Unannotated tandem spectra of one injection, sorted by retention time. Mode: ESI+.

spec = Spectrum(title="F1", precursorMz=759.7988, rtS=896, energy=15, x=[120.081, 129.100, 129.104, 136.075, 147.067, 184.072, 207.033, 221.084, 240.136, 281.051, 282.052, 283.047, 326.964, 341.015, 341.022, 342.020, 415.033, 429.087, 644.348, 702.373, 707.887, 708.154], h=[616, 250, 520, 266, 272, 356, 293, 357, 185, 999, 529, 351, 206, 428, 243, 163, 183, 280, 207, 153, 163, 175])

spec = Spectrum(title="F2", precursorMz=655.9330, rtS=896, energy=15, x=[101.072, 129.102, 222.169, 276.110, 321.217, 327.217, 434.936, 543.643, 567.778, 568.001, 574.635, 580.660, 585.285, 605.330, 612.365, 620.336, 632.771, 633.340, 645.362, 649.407, 652.340, 654.074], h=[233, 999, 151, 191, 225, 140, 145, 191, 225, 145, 188, 168, 140, 188, 151, 142, 140, 185, 145, 188, 148, 159])

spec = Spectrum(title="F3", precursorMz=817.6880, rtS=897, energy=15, x=[129.103, 136.076, 535.265, 644.344, 644.853, 686.807, 717.181, 725.334, 750.161, 751.396, 767.787, 779.062, 784.206, 788.807, 789.519, 793.886, 795.958, 800.405, 805.672, 812.587, 814.410, 816.137], h=[999, 414, 444, 449, 392, 428, 335, 551, 318, 313, 302, 359, 435, 309, 527, 370, 385, 373, 363, 332, 583, 486])

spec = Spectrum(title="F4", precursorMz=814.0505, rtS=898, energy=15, x=[120.081, 129.102, 136.074, 157.078, 201.125, 209.096, 226.116, 644.343, 644.358, 644.849, 645.347, 707.892, 720.390, 720.806, 764.257, 764.809, 764.947, 769.941, 772.802, 776.349, 779.938, 810.551], h=[482, 999, 371, 288, 258, 216, 270, 269, 624, 442, 226, 220, 280, 406, 400, 497, 211, 239, 421, 201, 391, 346])

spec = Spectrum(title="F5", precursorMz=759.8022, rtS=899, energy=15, x=[120.082, 129.103, 136.076, 147.066, 184.071, 207.034, 221.085, 281.051, 282.046, 282.054, 283.048, 326.966, 327.967, 341.016, 341.024, 342.021, 343.016, 355.069, 505.100, 698.809, 707.987, 751.793], h=[131, 290, 110, 172, 173, 238, 313, 999, 120, 331, 190, 143, 108, 239, 108, 221, 267, 120, 164, 101, 140, 135])

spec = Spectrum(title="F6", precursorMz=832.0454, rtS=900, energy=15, x=[129.104, 147.066, 207.038, 221.082, 221.088, 266.999, 267.997, 281.050, 282.050, 326.960, 341.018, 355.064, 355.073, 356.073, 415.044, 813.545, 821.172, 824.821, 825.597, 827.608, 829.891, 830.446], h=[229, 278, 154, 280, 249, 323, 149, 999, 174, 112, 418, 607, 951, 599, 122, 153, 117, 116, 162, 203, 118, 187])

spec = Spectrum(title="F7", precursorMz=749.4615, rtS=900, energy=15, x=[110.073, 115.087, 120.080, 129.102, 136.077, 226.119, 227.131, 316.770, 338.154, 584.892, 597.532, 600.298, 644.354, 644.849, 674.978, 686.772, 687.573, 711.050, 711.410, 715.058, 718.050, 734.197], h=[284, 397, 999, 660, 461, 233, 234, 261, 248, 425, 277, 382, 231, 273, 264, 251, 236, 266, 259, 264, 233, 412])

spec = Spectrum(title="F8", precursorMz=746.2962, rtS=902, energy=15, x=[120.081, 129.104, 136.075, 139.087, 148.007, 201.123, 209.094, 226.118, 240.132, 240.878, 254.138, 373.891, 600.295, 623.950, 624.135, 630.357, 686.561, 686.575, 686.587, 686.772, 729.418, 743.206], h=[773, 999, 261, 218, 226, 175, 240, 174, 171, 167, 166, 172, 177, 237, 198, 186, 172, 459, 184, 448, 221, 250])

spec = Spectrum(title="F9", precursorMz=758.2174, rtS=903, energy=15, x=[129.103, 147.066, 184.073, 207.033, 221.085, 266.999, 281.050, 282.051, 283.052, 326.966, 327.964, 341.016, 342.017, 343.017, 355.067, 415.027, 415.039, 416.036, 429.081, 429.092, 503.104, 758.215], h=[59, 233, 125, 177, 246, 80, 999, 240, 78, 210, 69, 340, 93, 69, 138, 73, 98, 58, 82, 58, 59, 78])

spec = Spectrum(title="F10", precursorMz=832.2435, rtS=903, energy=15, x=[129.104, 147.066, 207.030, 207.037, 221.085, 222.085, 266.993, 267.000, 267.998, 281.051, 282.047, 282.054, 326.962, 341.018, 342.016, 355.070, 356.069, 357.070, 415.038, 429.083, 656.540, 830.433], h=[77, 231, 155, 79, 543, 64, 102, 236, 127, 840, 107, 94, 120, 253, 91, 999, 285, 191, 72, 82, 91, 97])

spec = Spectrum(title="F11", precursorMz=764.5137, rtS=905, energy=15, x=[120.080, 129.101, 136.077, 199.111, 283.047, 343.023, 447.279, 457.215, 556.304, 563.364, 650.814, 693.339, 702.492, 703.375, 705.185, 705.825, 722.357, 726.329, 740.647, 753.988, 758.556, 762.158], h=[677, 999, 723, 482, 431, 493, 409, 527, 459, 785, 830, 549, 751, 467, 717, 566, 421, 465, 426, 572, 431, 437])

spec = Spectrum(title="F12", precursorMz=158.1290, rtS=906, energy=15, x=[112.087, 116.063, 128.061, 138.949], h=[999, 237, 913, 440])

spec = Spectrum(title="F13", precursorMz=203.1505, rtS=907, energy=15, x=[101.012, 102.008, 105.881, 109.013, 110.085, 110.111, 116.018, 116.072, 132.101, 135.009, 136.990, 148.103, 150.014, 158.091, 158.129, 159.131, 159.135, 166.013, 167.961, 192.931, 196.882, 203.152], h=[76, 85, 49, 55, 49, 68, 38, 385, 44, 49, 52, 49, 38, 59, 999, 61, 82, 70, 36, 47, 119, 92])

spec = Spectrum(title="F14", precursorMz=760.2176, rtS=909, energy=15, x=[147.066, 149.046, 184.073, 207.034, 208.037, 221.083, 222.085, 267.001, 281.051, 282.052, 283.048, 283.056, 326.967, 328.964, 341.018, 342.015, 343.014, 355.067, 416.037, 429.089, 504.106, 505.107], h=[249, 98, 92, 202, 90, 284, 145, 137, 999, 476, 350, 110, 192, 155, 366, 152, 208, 110, 99, 156, 104, 97])

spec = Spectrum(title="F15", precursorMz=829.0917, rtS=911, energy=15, x=[106.039, 120.082, 125.099, 129.103, 147.066, 207.032, 221.085, 266.999, 281.049, 326.962, 341.019, 355.070, 400.989, 415.039, 429.088, 503.104, 520.732, 644.344, 786.245, 821.239, 825.101, 829.083], h=[52, 48, 67, 124, 141, 86, 357, 289, 586, 82, 152, 999, 75, 104, 118, 102, 63, 51, 82, 122, 58, 266])

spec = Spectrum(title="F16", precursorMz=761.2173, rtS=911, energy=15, x=[147.066, 149.046, 207.033, 221.084, 223.082, 266.997, 281.051, 282.047, 282.056, 283.046, 283.052, 284.046, 284.054, 341.016, 342.019, 343.012, 343.021, 357.072, 416.037, 431.083, 505.108, 761.223], h=[357, 106, 280, 270, 152, 100, 999, 144, 206, 505, 276, 125, 137, 253, 223, 263, 180, 94, 151, 136, 131, 173])

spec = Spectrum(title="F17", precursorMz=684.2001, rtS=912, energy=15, x=[147.066, 148.068, 207.033, 208.031, 221.085, 266.998, 268.002, 281.046, 281.053, 324.982, 341.018, 342.019, 343.015, 355.070, 356.069, 357.068, 359.029, 400.985, 429.087, 430.090, 431.086, 684.199], h=[252, 63, 373, 98, 417, 264, 105, 111, 183, 81, 999, 393, 211, 388, 126, 92, 64, 218, 519, 186, 88, 128])

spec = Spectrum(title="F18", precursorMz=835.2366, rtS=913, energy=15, x=[147.065, 207.032, 221.085, 222.086, 223.082, 266.999, 267.996, 268.997, 281.050, 282.052, 283.046, 341.014, 341.023, 342.020, 343.017, 355.069, 356.063, 356.073, 357.067, 358.065, 415.030, 835.238], h=[339, 315, 775, 316, 256, 406, 130, 150, 999, 358, 441, 353, 135, 403, 210, 877, 213, 485, 893, 394, 131, 215])

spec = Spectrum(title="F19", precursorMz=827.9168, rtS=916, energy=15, x=[129.102, 141.105, 240.085, 266.999, 634.345, 671.135, 720.403, 745.378, 753.418, 764.380, 769.411, 773.400, 774.386, 781.424, 782.953, 787.442, 792.463, 795.607, 795.952, 810.010, 816.596, 825.757], h=[999, 321, 257, 254, 295, 275, 257, 397, 336, 438, 272, 281, 619, 476, 324, 424, 348, 298, 318, 260, 351, 412])

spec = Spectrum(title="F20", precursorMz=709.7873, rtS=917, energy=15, x=[129.102, 167.044, 226.117, 245.275, 272.956, 338.007, 367.107, 368.110, 403.206, 422.249, 536.038, 577.825, 579.196, 632.304, 632.724, 640.826, 652.496, 656.494, 657.149, 661.531, 675.515, 706.411], h=[999, 264, 383, 324, 404, 312, 827, 523, 312, 252, 268, 264, 292, 260, 324, 301, 276, 280, 428, 252, 360, 312])

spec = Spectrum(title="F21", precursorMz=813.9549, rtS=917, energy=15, x=[184.073, 224.099, 240.141, 289.096, 614.783, 644.848, 662.719, 699.591, 703.982, 707.626, 709.186, 712.797, 745.412, 749.628, 752.452, 765.388, 766.903, 767.518, 800.033, 803.358, 806.674, 809.494], h=[999, 465, 453, 455, 574, 707, 470, 712, 460, 504, 722, 510, 551, 490, 534, 504, 559, 515, 504, 445, 628, 504])

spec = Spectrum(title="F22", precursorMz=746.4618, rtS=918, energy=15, x=[127.082, 129.105, 226.124, 323.206, 543.335, 615.614, 621.019, 624.554, 625.713, 644.845, 682.828, 682.967, 686.363, 686.382, 694.078, 708.147, 718.531, 719.391, 720.590, 720.993, 741.343, 741.403], h=[414, 903, 400, 361, 292, 439, 487, 385, 414, 302, 297, 901, 999, 404, 307, 414, 294, 473, 317, 448, 307, 327])

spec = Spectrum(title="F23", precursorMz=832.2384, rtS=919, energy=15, x=[147.066, 149.045, 207.033, 221.085, 222.085, 266.999, 268.000, 281.051, 282.051, 283.048, 326.966, 341.017, 342.014, 343.014, 355.069, 356.070, 357.067, 400.985, 415.037, 429.088, 832.231, 832.249], h=[210, 52, 165, 473, 103, 298, 92, 733, 204, 86, 151, 292, 47, 60, 999, 310, 162, 128, 116, 86, 92, 62])

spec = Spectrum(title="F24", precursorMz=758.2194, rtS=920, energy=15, x=[147.066, 149.045, 207.032, 221.085, 266.998, 281.051, 282.052, 283.047, 283.056, 326.967, 341.017, 342.017, 343.016, 355.071, 415.034, 416.034, 417.036, 429.088, 430.089, 503.108, 504.105, 758.220], h=[231, 63, 217, 322, 133, 999, 274, 102, 52, 200, 495, 114, 74, 160, 181, 79, 55, 149, 69, 142, 72, 113])

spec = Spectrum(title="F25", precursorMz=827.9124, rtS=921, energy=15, x=[281.049, 294.210, 555.177, 588.046, 616.171, 634.970, 644.360, 688.377, 712.883, 741.123, 753.993, 761.363, 769.883, 772.783, 773.901, 773.934, 781.622, 792.619, 793.352, 793.408, 825.573, 827.920], h=[251, 196, 162, 262, 183, 157, 173, 216, 178, 157, 169, 182, 216, 241, 162, 200, 182, 196, 228, 164, 214, 999])

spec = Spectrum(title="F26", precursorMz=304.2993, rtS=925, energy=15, x=[106.067, 134.064, 147.098, 149.069, 159.061, 178.964, 190.091, 212.236, 212.242, 213.240, 214.241, 244.159, 248.987, 249.158, 250.970, 262.149, 262.183, 266.999, 268.978, 272.166, 285.782, 304.299], h=[55, 116, 70, 51, 50, 141, 69, 817, 466, 298, 67, 67, 134, 53, 378, 64, 160, 202, 54, 57, 76, 999])

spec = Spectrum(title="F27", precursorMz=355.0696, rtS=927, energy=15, x=[126.128, 178.964, 222.942, 248.989, 250.964, 250.970, 251.964, 251.971, 252.961, 252.968, 266.997, 267.006, 267.999, 268.977, 269.004, 285.009, 286.012, 296.919, 324.988, 326.962, 326.973, 341.018], h=[40, 77, 116, 44, 371, 391, 99, 103, 60, 45, 999, 275, 310, 144, 136, 96, 64, 57, 218, 157, 56, 134])

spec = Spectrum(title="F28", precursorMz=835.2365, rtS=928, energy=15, x=[147.066, 207.032, 221.084, 222.087, 223.084, 266.998, 268.000, 268.997, 281.051, 282.051, 283.043, 283.050, 341.019, 342.017, 343.017, 355.070, 356.069, 357.068, 358.064, 359.065, 417.037, 835.233], h=[246, 242, 713, 260, 247, 411, 182, 311, 913, 516, 150, 528, 280, 211, 300, 999, 820, 948, 319, 131, 129, 280])

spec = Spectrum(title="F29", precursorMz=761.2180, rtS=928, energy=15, x=[113.880, 147.066, 184.076, 207.033, 208.033, 209.030, 221.083, 222.087, 223.082, 281.051, 282.049, 283.049, 284.050, 326.966, 341.017, 342.021, 343.016, 357.066, 417.038, 431.091, 432.092, 505.107], h=[211, 408, 162, 213, 179, 144, 373, 213, 167, 999, 828, 689, 303, 191, 477, 291, 510, 192, 130, 174, 131, 161])

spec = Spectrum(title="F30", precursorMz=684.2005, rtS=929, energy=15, x=[147.065, 149.045, 207.033, 208.035, 217.272, 221.085, 222.088, 266.999, 281.052, 324.986, 341.018, 342.019, 343.013, 355.070, 356.074, 357.063, 400.984, 429.079, 429.089, 430.087, 431.090, 684.204], h=[378, 78, 446, 70, 164, 497, 88, 397, 321, 217, 999, 330, 183, 496, 67, 72, 165, 102, 437, 186, 118, 102])

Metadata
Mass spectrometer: Waters SYNAPT G2-S
